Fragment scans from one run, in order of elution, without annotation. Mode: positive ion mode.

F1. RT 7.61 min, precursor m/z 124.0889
strong (>25%) at m/z 124.087.
medium (5-25%) at m/z 83.061.
weak (<5%) at m/z 84.056, 115.966.

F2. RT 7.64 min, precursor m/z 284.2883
strong (>25%) at m/z 80.947, 83.079, 88.076, 121.099, 160.082, 171.201, 194.088, 216.215, 242.280, 243.882.

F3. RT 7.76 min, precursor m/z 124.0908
strong (>25%) at m/z 83.059.

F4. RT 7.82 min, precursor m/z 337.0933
strong (>25%) at m/z 215.172, 228.220, 231.286, 231.856, 231.948, 233.289, 254.245, 290.897, 303.308, 335.184.

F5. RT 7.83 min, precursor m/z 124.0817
strong (>25%) at m/z 107.129.

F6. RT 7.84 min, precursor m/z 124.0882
strong (>25%) at m/z 124.086.
weak (<5%) at m/z 83.062.

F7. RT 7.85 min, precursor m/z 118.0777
strong (>25%) at m/z 118.086.
medium (5-25%) at m/z 117.959, 118.113.
weak (<5%) at m/z 117.071.

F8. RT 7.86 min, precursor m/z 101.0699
strong (>25%) at m/z 101.070.
medium (5-25%) at m/z 98.009.

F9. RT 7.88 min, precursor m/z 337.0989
strong (>25%) at m/z 337.103.
medium (5-25%) at m/z 137.139, 184.885, 196.103, 333.212, 335.177, 335.305.

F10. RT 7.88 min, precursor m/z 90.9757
strong (>25%) at m/z 88.004.

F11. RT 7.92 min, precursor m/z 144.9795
strong (>25%) at m/z 121.966.
medium (5-25%) at m/z 85.036, 104.044, 123.958, 131.959, 144.983.
weak (<5%) at m/z 123.862.

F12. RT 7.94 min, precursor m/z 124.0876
strong (>25%) at m/z 124.087.
weak (<5%) at m/z 83.060, 107.057, 115.963.

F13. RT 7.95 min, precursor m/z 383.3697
strong (>25%) at m/z 383.366.
medium (5-25%) at m/z 123.111, 135.116, 147.115, 161.133, 175.137, 189.162, 203.172, 331.220, 366.338.

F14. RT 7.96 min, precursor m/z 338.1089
strong (>25%) at m/z 338.110.
medium (5-25%) at m/z 109.100, 167.087, 227.119, 244.844, 258.098, 292.937, 297.155, 317.087, 321.079.

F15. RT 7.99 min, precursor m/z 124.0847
strong (>25%) at m/z 124.087.
weak (<5%) at m/z 115.964.

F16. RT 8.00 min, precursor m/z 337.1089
strong (>25%) at m/z 337.105.
medium (5-25%) at m/z 150.068, 162.909, 165.050, 191.009, 195.127, 254.247, 270.902, 299.111.
weak (<5%) at m/z 335.143.

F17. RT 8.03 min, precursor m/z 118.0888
strong (>25%) at m/z 118.085.
weak (<5%) at m/z 94.944, 101.053.

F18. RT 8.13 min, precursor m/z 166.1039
strong (>25%) at m/z 124.087, 125.072.
medium (5-25%) at m/z 80.947, 83.053, 84.043, 106.923, 125.094, 126.076, 148.084.

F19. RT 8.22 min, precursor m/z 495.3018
strong (>25%) at m/z 495.307.
medium (5-25%) at m/z 158.968, 184.844, 184.890, 185.868, 245.091, 282.821, 304.061, 467.843, 481.252.

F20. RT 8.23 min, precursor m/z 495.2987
strong (>25%) at m/z 495.302.
medium (5-25%) at m/z 87.045, 104.108, 184.073, 222.912, 226.948, 259.938, 404.748, 428.985, 493.215.

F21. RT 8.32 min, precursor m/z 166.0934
strong (>25%) at m/z 124.086.
medium (5-25%) at m/z 81.044, 107.048, 108.054, 125.073.

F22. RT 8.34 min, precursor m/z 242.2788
strong (>25%) at m/z 107.050, 126.030, 184.891, 198.960, 202.128, 210.878.

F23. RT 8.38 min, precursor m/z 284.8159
strong (>25%) at m/z 83.074, 90.974, 115.962, 116.972, 136.971, 220.878, 225.061, 263.891, 265.257, 266.216.

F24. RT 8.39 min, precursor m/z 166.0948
strong (>25%) at m/z 124.088, 166.096.
medium (5-25%) at m/z 125.081, 148.088.
weak (<5%) at m/z 107.057, 123.089, 125.051, 133.974, 138.104.

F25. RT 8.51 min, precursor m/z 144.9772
strong (>25%) at m/z 121.966.
medium (5-25%) at m/z 131.957.
weak (<5%) at m/z 76.951, 103.956, 104.046, 123.966, 133.960, 143.009.

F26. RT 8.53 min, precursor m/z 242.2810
strong (>25%) at m/z 242.283.
medium (5-25%) at m/z 85.101, 150.132, 184.893, 199.095, 202.045.

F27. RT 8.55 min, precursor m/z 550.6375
strong (>25%) at m/z 550.629.
medium (5-25%) at m/z 282.280.
weak (<5%) at m/z 81.070, 126.055, 184.885, 298.343, 299.354, 403.262, 547.370, 548.620.

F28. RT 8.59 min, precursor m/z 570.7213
strong (>25%) at m/z 570.723.
medium (5-25%) at m/z 140.061, 242.836, 248.168, 283.266, 300.293, 312.329, 433.003, 438.301, 568.576.

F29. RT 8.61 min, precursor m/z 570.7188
strong (>25%) at m/z 570.716.
medium (5-25%) at m/z 81.031, 268.949, 284.289, 300.286, 367.207, 372.166, 380.709, 568.363, 568.563.

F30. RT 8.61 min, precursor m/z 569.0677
strong (>25%) at m/z 175.132, 184.891, 202.903, 215.151, 221.059, 247.821, 282.275, 283.277, 300.289, 352.808.

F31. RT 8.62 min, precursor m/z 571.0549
strong (>25%) at m/z 571.054.
medium (5-25%) at m/z 85.067, 184.888, 239.102, 300.286, 301.291, 344.781, 568.556.
weak (<5%) at m/z 251.174, 565.897.

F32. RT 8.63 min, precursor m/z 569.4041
strong (>25%) at m/z 135.118, 175.126, 190.015, 233.113, 267.177, 267.850, 274.189, 282.285, 284.830, 565.576.

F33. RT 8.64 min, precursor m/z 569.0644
strong (>25%) at m/z 81.030, 117.064, 117.088, 184.890, 251.167, 282.279, 291.220, 310.313, 353.806, 371.251.

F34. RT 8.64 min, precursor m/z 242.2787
strong (>25%) at m/z 107.964, 161.966, 200.056.

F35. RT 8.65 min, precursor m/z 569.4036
strong (>25%) at m/z 117.094, 119.089, 186.125, 300.286, 302.216, 311.315, 532.014, 532.847, 567.427, 567.623.

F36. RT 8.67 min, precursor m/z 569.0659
strong (>25%) at m/z 117.094, 140.067, 175.139, 186.124, 299.304, 300.288, 309.333, 310.311, 311.308, 526.471.

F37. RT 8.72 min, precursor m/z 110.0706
strong (>25%) at m/z 88.005, 97.011, 106.014, 110.069.
medium (5-25%) at m/z 78.998, 100.012, 108.089.

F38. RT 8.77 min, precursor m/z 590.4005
strong (>25%) at m/z 587.549, 588.555, 590.403.
medium (5-25%) at m/z 80.948, 81.032, 117.091, 226.952, 252.877, 352.802, 587.454.

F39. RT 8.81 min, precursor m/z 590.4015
strong (>25%) at m/z 587.548, 588.556, 590.403.
medium (5-25%) at m/z 81.029, 117.089, 186.125.
weak (<5%) at m/z 175.133, 264.274, 354.817, 588.405.

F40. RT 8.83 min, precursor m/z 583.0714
strong (>25%) at m/z 117.089, 175.132, 184.894, 226.953, 244.173, 247.841, 274.186, 299.298, 581.454.
medium (5-25%) at m/z 247.983.

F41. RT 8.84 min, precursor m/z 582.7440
strong (>25%) at m/z 80.949, 184.890, 186.123, 223.106, 244.165, 273.186, 284.820, 305.864, 487.317, 554.358.

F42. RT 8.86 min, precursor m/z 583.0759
strong (>25%) at m/z 80.946, 160.120, 175.133, 184.890, 186.128, 215.149, 234.174, 380.245, 433.214, 580.383.

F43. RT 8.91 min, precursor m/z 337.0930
strong (>25%) at m/z 85.100, 152.006, 169.029, 184.072, 270.952, 293.261, 335.104, 335.190, 335.222, 335.306.

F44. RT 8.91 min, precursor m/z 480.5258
strong (>25%) at m/z 85.094, 90.977, 146.915, 184.893, 196.948, 229.240, 242.935, 307.159, 337.121, 368.952.

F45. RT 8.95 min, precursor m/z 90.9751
strong (>25%) at m/z 88.006, 89.001.

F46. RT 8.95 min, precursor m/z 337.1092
strong (>25%) at m/z 337.105.
medium (5-25%) at m/z 265.124.
weak (<5%) at m/z 90.975, 184.875, 208.022, 208.918, 216.920, 234.886, 276.150, 296.331.

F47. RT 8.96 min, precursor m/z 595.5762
strong (>25%) at m/z 236.239, 264.269, 265.271, 576.574.
medium (5-25%) at m/z 184.885, 186.127, 252.269, 282.276, 559.568, 577.579.

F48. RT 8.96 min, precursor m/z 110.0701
strong (>25%) at m/z 88.003, 97.010, 106.015, 110.073.
medium (5-25%) at m/z 105.997.

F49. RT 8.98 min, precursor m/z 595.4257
strong (>25%) at m/z 236.239, 264.269, 576.571.
medium (5-25%) at m/z 184.889, 252.272, 265.274, 282.284, 284.812, 362.939, 577.581.

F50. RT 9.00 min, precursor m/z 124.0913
strong (>25%) at m/z 83.059.

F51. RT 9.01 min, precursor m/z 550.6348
strong (>25%) at m/z 550.629.
medium (5-25%) at m/z 298.344.
weak (<5%) at m/z 80.948, 90.977, 184.890, 216.913, 239.239, 253.101, 483.015, 547.372.

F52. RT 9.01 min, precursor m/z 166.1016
strong (>25%) at m/z 124.087.
medium (5-25%) at m/z 85.040, 125.069.
weak (<5%) at m/z 84.045, 111.067, 122.962, 123.067, 125.090, 149.088.

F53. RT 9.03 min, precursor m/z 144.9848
strong (>25%) at m/z 121.966.
medium (5-25%) at m/z 131.961, 144.981.
weak (<5%) at m/z 98.949, 99.056, 99.971, 100.049, 104.045, 119.978, 123.962.

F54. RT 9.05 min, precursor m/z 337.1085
strong (>25%) at m/z 337.104.
medium (5-25%) at m/z 169.031, 170.026, 214.096, 298.056, 335.086, 335.174.
weak (<5%) at m/z 240.121, 326.915, 335.218.

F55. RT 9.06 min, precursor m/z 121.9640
strong (>25%) at m/z 121.965.
medium (5-25%) at m/z 98.950, 114.978.

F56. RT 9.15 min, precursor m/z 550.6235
strong (>25%) at m/z 550.628.
medium (5-25%) at m/z 298.346.
weak (<5%) at m/z 100.116, 148.937, 216.916, 296.322, 299.354, 340.789, 503.011, 530.279.

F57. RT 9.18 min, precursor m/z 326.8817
strong (>25%) at m/z 90.976.
medium (5-25%) at m/z 95.085, 100.071, 158.964, 195.872, 207.135, 261.889, 281.903, 287.228, 325.165.

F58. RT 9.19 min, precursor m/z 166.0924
strong (>25%) at m/z 124.085.
medium (5-25%) at m/z 83.059, 84.044, 125.072, 148.088.
weak (<5%) at m/z 80.946, 107.011, 120.080, 127.153, 149.088.

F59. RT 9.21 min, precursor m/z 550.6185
strong (>25%) at m/z 184.890, 298.349.
medium (5-25%) at m/z 157.120, 176.042, 216.925, 249.021, 523.838, 535.503, 548.298, 548.395.

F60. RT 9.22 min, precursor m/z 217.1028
strong (>25%) at m/z 80.947, 217.105.
medium (5-25%) at m/z 90.977, 118.092, 148.920, 173.988.

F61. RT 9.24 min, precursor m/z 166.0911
strong (>25%) at m/z 124.087.
medium (5-25%) at m/z 85.040.
weak (<5%) at m/z 83.061, 84.045, 124.059, 125.082, 149.081.

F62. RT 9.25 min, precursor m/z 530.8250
strong (>25%) at m/z 226.952.
medium (5-25%) at m/z 80.945, 90.977, 158.965, 184.889, 190.903, 192.899, 208.914, 362.928, 453.294.

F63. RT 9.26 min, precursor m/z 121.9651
strong (>25%) at m/z 121.965.
medium (5-25%) at m/z 119.011.

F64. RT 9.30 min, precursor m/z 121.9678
strong (>25%) at m/z 121.966.
weak (<5%) at m/z 105.069, 107.061, 108.943.

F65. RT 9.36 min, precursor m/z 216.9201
strong (>25%) at m/z 80.947, 90.974.
medium (5-25%) at m/z 82.944, 169.952, 215.129.

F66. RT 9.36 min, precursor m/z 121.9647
strong (>25%) at m/z 121.965, 122.097.
medium (5-25%) at m/z 120.988, 121.078, 122.070.

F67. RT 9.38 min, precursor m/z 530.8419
strong (>25%) at m/z 90.975, 158.964, 226.952.
medium (5-25%) at m/z 131.894, 146.997, 190.901, 207.058, 216.059, 408.767, 473.366.

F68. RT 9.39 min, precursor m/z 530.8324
strong (>25%) at m/z 226.949.
medium (5-25%) at m/z 158.963, 161.968, 191.906, 223.161, 234.024, 362.934, 406.397, 460.894, 529.264.

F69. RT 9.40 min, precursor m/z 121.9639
strong (>25%) at m/z 121.966.
medium (5-25%) at m/z 82.067, 94.044.

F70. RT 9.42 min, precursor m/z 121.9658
strong (>25%) at m/z 121.965.
medium (5-25%) at m/z 81.044, 83.062.

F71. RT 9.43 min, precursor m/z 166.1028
strong (>25%) at m/z 124.087.
medium (5-25%) at m/z 81.044, 84.050, 125.079, 148.074, 149.087.
weak (<5%) at m/z 80.951, 83.055, 125.045, 149.062.

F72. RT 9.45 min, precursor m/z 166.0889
strong (>25%) at m/z 124.086.
medium (5-25%) at m/z 125.078, 148.084.
weak (<5%) at m/z 80.948, 84.048, 84.082, 107.065, 125.040, 125.845, 163.120.

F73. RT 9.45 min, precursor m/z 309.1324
strong (>25%) at m/z 309.131.
medium (5-25%) at m/z 90.978, 158.961, 163.069, 205.098, 213.977, 307.151.
weak (<5%) at m/z 172.972, 263.160.

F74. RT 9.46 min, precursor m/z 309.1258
strong (>25%) at m/z 90.979, 123.084, 158.961, 172.974, 175.031, 184.087, 229.142, 249.114, 270.277, 307.148.

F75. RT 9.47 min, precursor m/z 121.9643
strong (>25%) at m/z 121.966.
medium (5-25%) at m/z 107.073.

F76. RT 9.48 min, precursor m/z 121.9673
strong (>25%) at m/z 121.966.
medium (5-25%) at m/z 83.054.

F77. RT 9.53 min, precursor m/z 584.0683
strong (>25%) at m/z 582.368, 584.065.
medium (5-25%) at m/z 248.871, 263.962, 267.125, 347.025, 399.920, 415.211, 581.264, 581.298.

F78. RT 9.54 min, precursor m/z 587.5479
strong (>25%) at m/z 587.552.
medium (5-25%) at m/z 82.945, 158.964, 420.912, 474.312, 584.049, 584.402, 585.067, 585.387, 585.490.

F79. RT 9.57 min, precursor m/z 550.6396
strong (>25%) at m/z 216.909, 218.910, 226.951, 296.331, 298.345, 299.347, 547.311, 548.393.
medium (5-25%) at m/z 213.132, 549.031.

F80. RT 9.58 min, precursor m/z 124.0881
strong (>25%) at m/z 124.087.
weak (<5%) at m/z 82.065, 83.061, 115.967.

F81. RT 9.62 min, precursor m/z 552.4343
strong (>25%) at m/z 550.629.
medium (5-25%) at m/z 298.346, 552.435.
weak (<5%) at m/z 80.949, 197.132, 216.922, 226.951, 299.358, 352.821, 460.371.

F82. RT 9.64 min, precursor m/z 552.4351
strong (>25%) at m/z 550.630.
medium (5-25%) at m/z 298.349, 552.435.
weak (<5%) at m/z 87.044, 119.089, 121.101, 171.116, 216.921, 460.373, 550.546.

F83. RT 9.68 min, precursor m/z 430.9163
strong (>25%) at m/z 90.976, 158.962, 226.951.
medium (5-25%) at m/z 196.032, 222.965, 317.866, 428.296, 429.217, 429.285, 429.325.

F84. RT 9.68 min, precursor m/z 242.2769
strong (>25%) at m/z 80.948, 85.100, 107.969, 113.132, 140.068, 152.932, 169.192, 173.995, 175.057, 226.182.

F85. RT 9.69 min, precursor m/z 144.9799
strong (>25%) at m/z 121.966.
medium (5-25%) at m/z 131.960, 144.981.
weak (<5%) at m/z 85.037, 104.045, 121.913, 123.965.

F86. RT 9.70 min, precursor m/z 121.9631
strong (>25%) at m/z 121.965.
weak (<5%) at m/z 83.063, 95.058.

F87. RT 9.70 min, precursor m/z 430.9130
strong (>25%) at m/z 90.976, 158.961, 226.949.
medium (5-25%) at m/z 184.890, 228.959, 269.992, 295.894, 364.972, 429.280, 429.332.

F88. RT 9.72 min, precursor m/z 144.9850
strong (>25%) at m/z 121.965.
medium (5-25%) at m/z 123.964, 131.959.
weak (<5%) at m/z 117.979, 121.942, 122.965, 132.959.

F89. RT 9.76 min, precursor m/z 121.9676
strong (>25%) at m/z 121.965, 122.070, 122.095.
medium (5-25%) at m/z 120.964, 121.079.
weak (<5%) at m/z 122.158.

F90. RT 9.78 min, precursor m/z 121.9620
strong (>25%) at m/z 121.967, 122.099.
medium (5-25%) at m/z 120.969, 121.080, 121.939, 122.057, 122.073.

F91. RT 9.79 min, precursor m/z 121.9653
strong (>25%) at m/z 121.965.
medium (5-25%) at m/z 77.040.

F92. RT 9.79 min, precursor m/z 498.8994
strong (>25%) at m/z 158.965, 226.950, 497.245.
medium (5-25%) at m/z 90.974, 162.998, 184.885, 362.922, 432.965, 478.488, 495.808.

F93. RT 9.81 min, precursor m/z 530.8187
strong (>25%) at m/z 90.975, 158.966, 226.951.
medium (5-25%) at m/z 149.135, 184.884, 208.960, 227.954, 294.945, 511.255, 528.026.

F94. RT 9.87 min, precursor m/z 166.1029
strong (>25%) at m/z 124.087.
medium (5-25%) at m/z 125.081.
weak (<5%) at m/z 83.061, 84.040, 108.066, 122.084, 123.089, 148.085, 149.067.

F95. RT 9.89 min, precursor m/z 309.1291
strong (>25%) at m/z 309.131.
medium (5-25%) at m/z 132.072, 135.002, 172.980, 173.019, 200.982, 243.049, 251.089, 266.962, 307.089.

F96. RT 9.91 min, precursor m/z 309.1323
strong (>25%) at m/z 309.131.
medium (5-25%) at m/z 90.978, 144.036, 209.135, 240.951, 249.050, 250.151, 268.298, 307.154, 307.182.

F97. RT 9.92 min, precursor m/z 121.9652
strong (>25%) at m/z 121.966.
medium (5-25%) at m/z 120.976, 121.084, 122.072, 122.095.

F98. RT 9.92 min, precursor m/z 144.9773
strong (>25%) at m/z 121.966.
medium (5-25%) at m/z 123.964, 131.961.
weak (<5%) at m/z 80.940, 85.040, 119.970, 121.928, 122.969.

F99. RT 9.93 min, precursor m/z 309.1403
strong (>25%) at m/z 92.979, 179.074, 191.027, 195.970, 213.973, 243.064, 261.108, 263.958, 270.302, 307.156.

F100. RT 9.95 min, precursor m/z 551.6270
strong (>25%) at m/z 226.949, 298.346, 491.313.
medium (5-25%) at m/z 80.953, 216.895, 233.025, 296.331, 398.219, 530.853, 543.773.

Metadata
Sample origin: Homo sapiens
Mass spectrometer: impact
Sample: material: feces; method: C18 reverse phase, ESI positive, Maxis Impact HD; time: day 24; extract: ethanol-water (9:1); clinical group: healthy
Data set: Malawi Legume Study
Accession: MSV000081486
